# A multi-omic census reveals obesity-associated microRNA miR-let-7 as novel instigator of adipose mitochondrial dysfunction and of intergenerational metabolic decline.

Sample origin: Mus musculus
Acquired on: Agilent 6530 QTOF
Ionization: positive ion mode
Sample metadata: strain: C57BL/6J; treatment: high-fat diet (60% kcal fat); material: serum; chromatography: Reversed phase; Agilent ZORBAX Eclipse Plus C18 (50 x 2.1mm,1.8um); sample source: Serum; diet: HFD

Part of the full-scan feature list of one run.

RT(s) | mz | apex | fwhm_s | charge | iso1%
85 | 294.102 | 5.9e3 | 2 | - | -
85 | 274.092 | 5.8e3 | 4 | - | -
85 | 147.028 | 5.7e3 | 3 | - | -
85 | 469.105 | 5.7e3 | 2 | 1 | 20
85 | 236.998 | 2.4e4 | 4 | 1 | 7
85 | 106.086 | 1.1e4 | 15 | - | -
86 | 162.111 | 7.1e3 | 5 | - | -
86 | 307.024 | 4.8e3 | 4 | - | -
86 | 148.096 | 4.6e3 | 2 | 1 | 13
87 | 129.052 | 9.9e3 | 2 | - | -
87 | 135.003 | 9.7e3 | 4 | - | -
87 | 218.138 | 4.6e3 | 2 | - | -
88 | 248.149 | 4.0e4 | 2 | 1 | 13
88 | 657.122 | 5.2e3 | 3 | - | -
89 | 307.084 | 1.9e5 | 2 | 2 | 26
89 | 613.159 | 1.7e5 | 2 | 1 | 25
89 | 635.140 | 3.4e4 | 2 | 1 | 26
89 | 202.117 | 5.7e3 | 6 | - | -
89 | 484.116 | 5.0e3 | 2 | 1 | 24
89 | 667.078 | 5.5e3 | 3 | 1 | 30
89 | 262.128 | 1.4e4 | 2 | - | -
89 | 202.118 | 5.7e3 | 6 | - | -
90 | 130.050 | 2.3e5 | 2 | 1 | 6
90 | 153.040 | 8.2e4 | 3 | - | -
90 | 259.093 | 1.9e4 | 2 | 1 | 13
90 | 152.032 | 1.1e4 | 2 | - | -
90 | 84.045 | 8.6e3 | 2 | - | -
90 | 175.022 | 6.5e3 | 3 | - | -
91 | 263.124 | 5.7e3 | 3 | - | -
94 | 154.048 | 6.9e3 | 3 | - | -
95 | 132.074 | 5.6e3 | 3 | - | -
95 | 140.068 | 5.9e3 | 9 | - | -
96 | 113.034 | 5.5e4 | 3 | - | -
96 | 245.077 | 2.5e4 | 3 | 1 | 12
96 | 267.059 | 9.7e3 | 2 | - | -
97 | 87.044 | 1.1e4 | 3 | 1 | 7
97 | 212.052 | 6.8e3 | 2 | - | -
97 | 190.071 | 5.7e3 | 3 | - | -
97 | 248.149 | 7.1e4 | 2 | 1 | 12
97 | 344.133 | 1.0e4 | 4 | 1 | 21
99 | 204.129 | 2.2e4 | 2 | - | -
99 | 339.155 | 1.2e5 | 3 | 1 | 18
100 | 261.144 | 1.2e4 | 2 | - | -
101 | 182.081 | 1.3e6 | 3 | 1 | 10
101 | 165.055 | 1.5e5 | 3 | 1 | 10
101 | 136.075 | 1.2e5 | 3 | 1 | 10
101 | 123.044 | 3.0e4 | 3 | 1 | 8
101 | 204.063 | 1.4e4 | 3 | - | -
101 | 119.049 | 1.4e4 | 3 | - | -
101 | 147.044 | 1.1e4 | 3 | - | -
101 | 147.071 | 5.8e3 | 3 | - | -
101 | 107.049 | 4.8e3 | 3 | - | -
101 | 220.036 | 4.9e3 | 1 | 1 | 17
103 | 248.149 | 4.1e4 | 3 | 1 | 12
104 | 141.958 | 8.5e3 | 17 | - | -
105 | 158.003 | 5.7e3 | 15 | - | -
105 | 189.074 | 5.3e3 | 3 | - | -
106 | 100.076 | 7.0e3 | 17 | 1 | 11
106 | 182.985 | 5.4e3 | 17 | - | -
108 | 132.102 | 1.8e6 | 3 | 1 | 7
108 | 86.097 | 3.7e5 | 3 | 1 | 6
109 | 162.997 | 9.5e3 | 4 | 1 | 7
109 | 101.024 | 1.7e4 | 3 | 1 | 8
109 | 213.980 | 1.4e4 | 5 | - | -
109 | 261.020 | 6.7e3 | 4 | 1 | 13
109 | 279.029 | 8.2e3 | 4 | 1 | 15
109 | 275.008 | 6.0e3 | 4 | - | -
111 | 339.155 | 7.9e4 | 3 | 1 | 19
111 | 147.077 | 6.6e3 | 3 | - | -
111 | 169.057 | 5.1e3 | 3 | - | -
112 | 276.144 | 6.8e3 | 4 | 1 | 21
112 | 100.076 | 5.4e3 | 7 | - | -
112 | 169.058 | 5.1e3 | 3 | - | -
112 | 294.155 | 3.6e4 | 4 | 1 | 14
113 | 268.105 | 3.2e5 | 3 | 1 | 12
113 | 136.062 | 2.6e4 | 3 | 1 | 9
114 | 337.107 | 7.4e3 | 3 | 1 | 17
114 | 127.037 | 5.4e3 | 3 | - | -
114 | 200.000 | 4.8e3 | 3 | 1 | 16
114 | 233.060 | 1.2e4 | 3 | - | -
114 | 149.018 | 9.9e3 | 3 | - | -
115 | 87.044 | 1.0e4 | 3 | 1 | 7
117 | 132.102 | 2.3e6 | 4 | 1 | 7
117 | 86.097 | 4.3e5 | 4 | 1 | 6
117 | 154.083 | 5.0e3 | 3 | - | -
118 | 176.066 | 4.5e3 | 5 | 1 | 10
122 | 294.155 | 3.5e4 | 6 | 1 | 14
122 | 316.136 | 4.7e3 | 5 | 1 | 21
123 | 276.144 | 8.1e3 | 6 | 1 | 15
125 | 297.071 | 2.3e4 | 3 | 1 | 10
125 | 275.089 | 2.0e4 | 3 | - | -
125 | 319.053 | 1.3e4 | 3 | - | -
125 | 252.144 | 5.3e3 | 3 | - | -
126 | 175.047 | 2.5e4 | 3 | 1 | 9
126 | 153.065 | 1.2e4 | 3 | 1 | 12
127 | 284.099 | 1.5e4 | 3 | 1 | 11
127 | 152.056 | 6.9e3 | 3 | - | -
128 | 137.046 | 6.2e4 | 3 | 1 | 8
128 | 269.089 | 3.1e4 | 3 | 1 | 14
128 | 291.070 | 3.0e4 | 4 | 1 | 14
